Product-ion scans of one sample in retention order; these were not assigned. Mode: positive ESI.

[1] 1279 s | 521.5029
mass/charge	Relative
280.2148	10000
242.2794	1509
263.1970	1234
503.4555	805
504.3749	606
245.1617	463
463.4719	336
461.3994	320

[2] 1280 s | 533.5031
mass/charge	Relative
280.2684	10000
254.2602	4998
263.2345	1427
515.5116	881
516.5246	861
525.0647	728
473.4181	539

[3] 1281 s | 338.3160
mass/charge	Relative
320.2647	10000
321.2757	9888
296.1969	4260
240.0428	3767
225.9862	3704
282.2299	3225
303.2379	2546
242.1389	2534
171.9805	2118
310.1978	1945
254.1525	1910
212.0384	1519
209.2030	1442
276.3480	1416
250.2034	1367
306.3740	1338
268.0398	1313
153.0467	1083
280.2645	1072
278.1613	1059
251.1528	1031
199.9866	1030
238.1444	1025
322.1853	983
228.0569	981
197.9185	900
170.2082	896
207.0410	854
297.1786	848
163.1511	800
174.0867	777
281.2960	764
186.0414	735
249.1195	724
275.2941	706
260.2536	695

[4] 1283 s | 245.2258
mass/charge	Relative
175.0567	10000
161.0592	7847
189.1127	5732
163.0968	5049
176.0852	5005
147.0234	4646
162.0580	4026
132.9757	3665
149.0570	3535
190.1282	3494
121.0173	3164
164.0806	2664
203.1538	2427
148.0658	2242
135.0165	2241
217.1533	1847
150.0305	1790
204.1376	1554
122.0988	1379
95.0711	1263
136.0806	1180
218.1579	1103
123.0563	1101
109.0257	1096
134.0117	1052
81.0060	988
137.1341	964
177.1886	940
151.1024	806
107.0249	690
178.0653	690
118.9801	656
124.0935	504
105.0392	440
138.0429	437
96.1068	357

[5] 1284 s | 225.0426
mass/charge	Relative
207.1686	10000
208.1676	6313
189.1355	3289
190.1290	2227
128.0319	537
209.0411	482
165.0862	431
206.2467	326
109.1005	324
123.0687	264
151.0645	261
167.0714	211

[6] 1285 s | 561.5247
mass/charge	Relative
281.2386	10000
280.2290	5625
282.2175	5190
264.1916	1740
246.1733	989
265.2234	977
263.1808	795
245.2147	534
247.1728	368
543.4490	243

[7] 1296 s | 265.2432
mass/charge	Relative
246.2708	10000
247.2458	3264
150.0832	1089
164.2026	1046
109.0670	1030
95.0566	827
124.0595	827
123.0583	817
110.0746	791
166.1370	775
138.0502	716
176.1276	702
149.1022	690
152.1341	658
163.1049	653
136.0607	641
190.1773	640
137.0857	611
151.0992	603
81.0726	586
135.0513	570
96.0495	551
165.1242	511
162.1407	460
122.0640	442
82.0974	438
121.1580	436
208.1958	347
245.2700	325
148.1024	320
175.1237	317
178.1140	312
177.2002	271
97.1335	265
147.0595	229
180.1840	227

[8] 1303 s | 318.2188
mass/charge	Relative
300.2874	10000
301.3158	5812
246.0809	1613
282.3152	1266
299.2744	1265
192.0509	1264
189.1541	1116
276.2039	1082
261.0974	994
263.0866	931
178.1281	915
191.2132	828
149.0435	753
150.1625	703
183.1465	690
222.1095	690
283.2726	684
206.2002	675
232.1077	643
262.2423	635
220.2054	633
109.0549	619
123.0608	600
135.0412	545
218.2224	536
286.2385	499
244.1165	485
255.1984	470
257.9492	455
281.2908	446
202.2295	404
290.2683	400
315.1779	395
247.1817	387
248.2527	375
260.1597	371

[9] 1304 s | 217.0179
mass/charge	Relative
132.9973	10000
147.0242	8823
161.0375	4270
118.9894	3948
175.0736	2480
155.0162	640
199.0943	627
173.0913	615
105.0288	557
157.0270	509
189.0557	479
131.0778	405
116.9374	363

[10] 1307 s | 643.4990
mass/charge	Relative
531.4161	10000
445.3484	1171
557.4863	1162
378.2787	419
475.3427	414
501.4825	293
489.5074	239

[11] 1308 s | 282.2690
mass/charge	Relative
264.2195	10000
246.2137	4397
265.1968	1704
247.2064	760
263.2644	439
222.1702	382
166.0965	223
185.1078	222
245.2329	202

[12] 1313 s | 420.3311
mass/charge	Relative
403.2841	10000
171.1094	5581
266.2796	2993
420.3279	714

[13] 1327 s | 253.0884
mass/charge	Relative
235.2581	10000
210.9521	6841
195.0489	4446
192.9526	3748
236.1245	1875
196.1592	1868
59.0237	1799
151.0163	1455
217.1615	1123
137.0853	1091
111.0790	914
123.0746	799
175.0580	727
207.1369	673
183.0956	626
95.0781	621
97.0959	602
138.1259	564
176.9807	529
197.1152	522
179.1176	511
165.1192	504
125.0884	444
178.2146	380
155.0800	373
194.0222	344
115.0699	324
109.0989	304
126.9448	293
135.0511	290
140.9907	284
225.0913	283
209.2353	281
83.0593	281
139.0848	279
99.0925	275

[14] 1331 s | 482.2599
mass/charge	Relative
421.2205	10000
465.3518	5588
464.3977	4441
104.0456	2523
463.4503	1515
439.3211	1446
422.3743	1384
423.2951	1173
167.9654	1099
302.2767	807
424.2260	790
447.3190	722
473.7692	595
446.4220	512
351.2722	499
400.2838	450
425.1246	438
283.2180	437
440.2695	412
203.1226	384
426.4308	358
409.3173	334
337.2853	289
398.2487	282
313.3357	269
367.3133	269
435.7038	268
342.3148	265
397.1380	239
408.3031	237
310.3141	230
429.3396	224
349.3707	220
406.3226	215
225.2133	209
449.4888	207

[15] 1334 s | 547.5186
mass/charge	Relative
280.1977	10000
268.2056	3652
263.1714	1526
245.1579	618

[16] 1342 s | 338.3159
mass/charge	Relative
320.3210	10000
321.2800	9502
303.2997	3230
240.1907	2225
242.1434	1683
212.1281	1638
254.1077	1633
296.2712	1593
256.1728	1143
200.0383	958
279.2884	950
278.2445	904
109.0855	840
207.1401	836
149.1519	817
239.1999	801
246.2835	795
260.2895	786
186.0218	776
171.9685	776
224.1574	723
263.2582	710
268.3062	704
198.1186	665
252.1289	586
189.1813	577
180.0998	570
139.0519	562
178.0098	538
195.1892	512
228.1716	508
241.0883	506
322.0204	484
151.1180	468
179.1446	442
245.2771	438

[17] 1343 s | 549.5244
mass/charge	Relative
281.2180	10000
280.2485	6118
282.1977	5713
269.2252	3440
268.2513	2189
531.4357	1960
270.2132	1918
264.2654	1604
532.4589	696
246.2430	680
489.4345	663
263.1421	653
265.2816	507
247.2131	473
491.4754	427
462.3822	417
245.2255	393
463.4803	295
461.3251	264
251.2462	237
444.3083	224
486.1273	218
513.6178	215
283.0434	210
488.6953	208
252.1478	205
487.5906	202

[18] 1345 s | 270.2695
mass/charge	Relative
253.2532	10000
235.2229	5137
252.2623	1757
234.2379	1127
233.2076	629
151.0457	252
165.1280	237
214.2440	222
186.1844	214
129.1126	212
115.1192	207
110.0253	202

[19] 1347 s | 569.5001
mass/charge	Relative
551.4145	10000
483.3514	5995
465.3548	5033
552.4689	4368
509.4029	3563
553.5853	3028
289.9982	1605
527.2065	1460
511.4097	1435
451.3939	1253
484.3350	1232
487.1805	1224
525.7266	1132
488.2940	1125
449.2808	953
302.2861	948
510.4022	895
342.2901	872
495.4540	801
508.3947	783
482.3866	762
457.3814	755
561.2251	741
485.1766	652
439.3477	649
267.0630	628
533.5424	606
371.2732	585
365.2623	584
313.2670	548
437.4023	536
303.3378	529
399.2904	519
239.1288	499
283.2967	485
436.3478	480

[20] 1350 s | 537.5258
mass/charge	Relative
269.2024	10000
268.1768	5488
270.2108	5000
520.2156	2727
519.3352	1625
477.4458	894
521.1488	744
504.0885	504
505.1336	427
478.7625	417
252.2105	377
479.4631	354
463.3741	298
405.4150	259
234.2043	249
281.0589	230
363.3462	223

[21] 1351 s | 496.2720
mass/charge	Relative
184.0735	10000
104.1069	8339
133.0856	3132
217.0186	3107
283.1750	2692
478.3286	1768
364.0226	1216
177.1130	931
322.3099	758
440.2040	753
387.2194	730
269.3270	685
97.8959	675
190.0022	650
113.8435	624

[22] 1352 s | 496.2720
mass/charge	Relative
479.4212	10000
478.4094	9910
302.2502	8877
216.9823	7772
283.1818	4737
184.0245	2280
440.3857	1656
436.4150	1182
414.3168	1080
437.3998	806
410.9808	588
487.8015	512
434.4772	483
461.4229	464
433.4952	450
415.3238	432
451.5148	429
466.3860	426
438.3069	423
460.5537	414
269.3136	404
439.3425	404
450.2603	385
443.4651	380
441.3214	378
412.1662	377
435.7199	376
477.3759	337
195.1028	333
167.1727	324
379.7346	305
291.2045	299
488.4262	287
378.4007	287
104.1004	278
326.3908	276

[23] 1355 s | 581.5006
mass/charge	Relative
563.4191	10000
521.5167	5499
564.3380	4726
314.3000	2553
522.5804	2223
497.2339	2088
523.3038	2063
496.1458	1838
545.4682	1662
493.4308	1610
525.2940	1577
482.4630	1551
448.1767	1548
481.3636	1499
433.4278	1493
405.3167	1383
446.9294	1368
520.8859	1329
526.2602	1310
524.3988	1288
302.1384	1260
519.5934	1190
500.4982	1129
325.3057	1113
365.4220	1077
507.5504	1077
340.2801	1008
572.8220	981
565.3900	961
184.0515	955
297.2338	938
451.5168	880
283.2543	873
380.3532	837
549.3350	830
469.3681	806

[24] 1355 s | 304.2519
mass/charge	Relative
202.1311	10000
201.1276	9579
287.2398	1042
220.1401	817
173.0960	800
231.2704	583
217.8849	471

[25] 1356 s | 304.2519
mass/charge	Relative
287.1955	10000
201.0702	3179
269.2698	1908
202.0573	1787
286.2298	1083
203.1378	709
189.1236	507
220.1773	354
245.2044	324
219.1035	323
175.1849	294
173.0998	291
163.1474	290
177.1682	273
149.0589	230
248.2701	226
259.2173	214

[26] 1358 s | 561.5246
mass/charge	Relative
281.2389	10000
544.5259	8740
543.5242	7563
280.3215	6559
282.2953	6330
501.3794	3018
461.3309	2691
503.4996	2088
264.2964	1715
476.3159	1544
443.4005	1509
294.3599	1422
526.4855	1400
485.3263	1170
525.5786	1121
245.2213	1085
427.4096	1046
552.7969	991
265.1805	910
390.4807	904
263.2354	864
504.4820	860
545.5201	829
246.1923	791
322.2548	783
479.2168	769
502.3229	671
441.4240	641
432.1681	640
179.1428	623
295.0656	612
477.2813	577
475.4463	576
403.4231	539
519.3761	506
433.4930	501

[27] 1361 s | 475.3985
mass/charge	Relative
363.3398	10000
321.3211	2988
460.4407	2253
364.3308	1188
403.4278	959
209.1369	627
461.4546	488
457.4373	481
322.2811	471
419.3572	344

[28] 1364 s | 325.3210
mass/charge	Relative
298.2942	10000
308.2300	3423
267.2827	1489
251.0091	583
290.3132	544
309.2069	448
266.2414	407
284.2114	299
291.1993	291
281.1307	233

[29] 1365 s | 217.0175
mass/charge	Relative
133.0116	10000
157.0437	8213
147.0356	8135
155.0264	6338
199.0106	4980
174.9762	4282
161.0591	3962
119.0428	3899
173.0538	3843
175.9734	3718
189.1451	1473
158.0336	731
111.0173	617
105.1308	606
135.0652	602
139.8457	567
108.9816	552
129.0226	511
159.0611	447
131.0890	435
200.0676	402
115.0171	367
101.0803	364
83.0017	339
95.0959	307
198.1271	281
117.0335	239
114.0895	230
181.1357	230
129.9556	204
148.9118	201

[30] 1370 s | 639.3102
mass/charge	Relative
583.2495	10000
527.1870	2952
582.2466	2211
639.3135	1641
526.1848	1384
394.0908	714
395.0921	640
393.0871	436
471.1252	260
337.0245	258
338.0285	245
525.1793	205

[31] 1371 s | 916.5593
mass/charge	Relative
581.2436	10000
525.1805	5498
393.0871	3220
337.0244	2085
469.1177	1041
637.3066	667
147.1172	460
239.0471	345

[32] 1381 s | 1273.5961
mass/charge	Relative
581.2435	10000
637.3053	2812
525.1805	2318
393.0877	774
469.1011	486
337.0235	240

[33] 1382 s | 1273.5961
mass/charge	Relative
637.2834	10000
581.2523	4026
525.1974	1438
469.1162	287

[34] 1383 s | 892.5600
mass/charge	Relative
581.2435	10000
637.3062	3193
525.1806	2263
256.2638	1337
393.0870	602

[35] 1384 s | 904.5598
mass/charge	Relative
581.2437	10000
637.3065	3101
525.1804	2063
393.0873	677
268.2638	306

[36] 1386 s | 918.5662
mass/charge	Relative
639.4005	10000
638.4618	9424
637.5152	3652
280.2621	520
281.2565	508
582.3765	349
583.3575	301

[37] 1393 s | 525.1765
mass/charge	Relative
469.4925	10000
239.7335	699

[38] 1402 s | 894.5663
mass/charge	Relative
582.2464	10000
583.2487	8960
526.1838	5601
581.2432	3879
527.1866	3501
493.1130	2722
393.0869	2681
525.1803	2406
394.0903	2247
256.2638	2212
337.0242	1853
257.2675	1560
659.2888	1332
338.0275	1178
395.0914	1146
639.3123	1019
470.1226	855
638.3085	846
469.1190	537
147.1172	494
471.1208	446
339.0285	422
239.0476	349
258.2695	333
660.2927	275
494.1158	261

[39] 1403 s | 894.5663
mass/charge	Relative
639.3300	10000
638.4041	8643
637.4275	2211
640.0169	302
659.4310	298
582.2939	260

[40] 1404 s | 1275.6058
mass/charge	Relative
638.3926	10000
639.4056	5977
637.4188	5781
582.3273	3811
581.3307	2844
583.3423	1616
525.2424	1421
526.2634	1200
527.2744	620
469.2176	346
470.2918	228

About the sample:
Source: Homo sapiens
MS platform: LTQ Orbitrap Velos
Method: lipidomics, positive mode
Treatment: MERS-CoV delta16 mutant infection
Time: 12 hours
Material: Calu-3 2B4 cells
Study: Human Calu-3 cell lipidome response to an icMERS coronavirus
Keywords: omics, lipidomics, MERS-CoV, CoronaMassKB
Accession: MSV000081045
